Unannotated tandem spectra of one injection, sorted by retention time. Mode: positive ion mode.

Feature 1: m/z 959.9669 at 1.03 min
716.6505: 4
782.1973: 5
791.7057: 3
835.7247: 3
837.0947: 5
847.5673: 4
957.9949: 5
959.9683: 100

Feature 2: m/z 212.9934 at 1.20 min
95.0525: 8
97.9949: 11
106.9983: 20
116.0040: 29
135.0516: 21
137.0012: 54
143.9981: 12
146.0067: 100
176.0087: 24
194.9926: 10

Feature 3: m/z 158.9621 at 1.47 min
97.9663: 13
97.9936: 21
106.9642: 14
106.9984: 87
107.9968: 17
108.9940: 13
116.0044: 100
133.9787: 22
137.0008: 16
146.0066: 28

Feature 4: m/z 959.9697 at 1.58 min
726.6530: 10
790.8705: 7
847.4619: 7
957.9934: 5
959.9629: 100

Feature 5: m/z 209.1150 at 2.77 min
116.0038: 10
137.0502: 9
141.0564: 10
162.9745: 13
168.0270: 9
177.0536: 11
186.9633: 11
187.9663: 9
189.0101: 10
209.1147: 100

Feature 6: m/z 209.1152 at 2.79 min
97.9893: 6
151.0701: 8
166.9619: 6
184.9784: 8
186.9968: 7
190.1748: 6
191.1040: 11
205.0455: 6
207.1713: 10
209.1151: 100

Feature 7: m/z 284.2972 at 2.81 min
158.0659: 7
172.0776: 9
176.9556: 7
209.1135: 32
223.0961: 11
236.1016: 7
252.0695: 7
264.1398: 19
265.1048: 9
282.1480: 100

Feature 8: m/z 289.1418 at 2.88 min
162.9805: 11
165.0068: 8
191.1072: 13
209.1144: 100
210.1180: 25
238.9886: 9
241.0421: 10
286.2808: 8
287.1413: 17
289.1428: 17

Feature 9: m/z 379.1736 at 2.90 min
130.0812: 12
149.0945: 15
177.1251: 11
209.1141: 100
243.0641: 11
245.0821: 13
263.0963: 12
323.1466: 11
377.1562: 27
377.1954: 22

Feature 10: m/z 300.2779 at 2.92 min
134.9889: 9
140.1455: 9
153.0861: 7
162.9747: 8
180.9798: 8
219.0989: 20
220.0969: 11
229.1746: 8
235.1620: 8
300.2759: 100

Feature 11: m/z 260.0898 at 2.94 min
162.9720: 3
181.0832: 3
197.9690: 5
219.0986: 100
220.1011: 10
228.0625: 30
229.0679: 4
236.9458: 3
237.1096: 8
260.0891: 29

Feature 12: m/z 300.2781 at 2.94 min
110.0333: 8
140.1435: 13
219.0979: 19
220.1025: 11
223.0955: 24
229.1355: 9
237.2318: 8
255.0842: 8
262.1512: 9
300.2787: 100

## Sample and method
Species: Cyanobacteria
Instrument: maXis
Preparation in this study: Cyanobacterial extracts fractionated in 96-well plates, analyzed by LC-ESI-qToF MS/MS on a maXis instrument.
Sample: method: LC-ESI-qToF MS/MS, maXis
Study: Cyanobacteria
Accession: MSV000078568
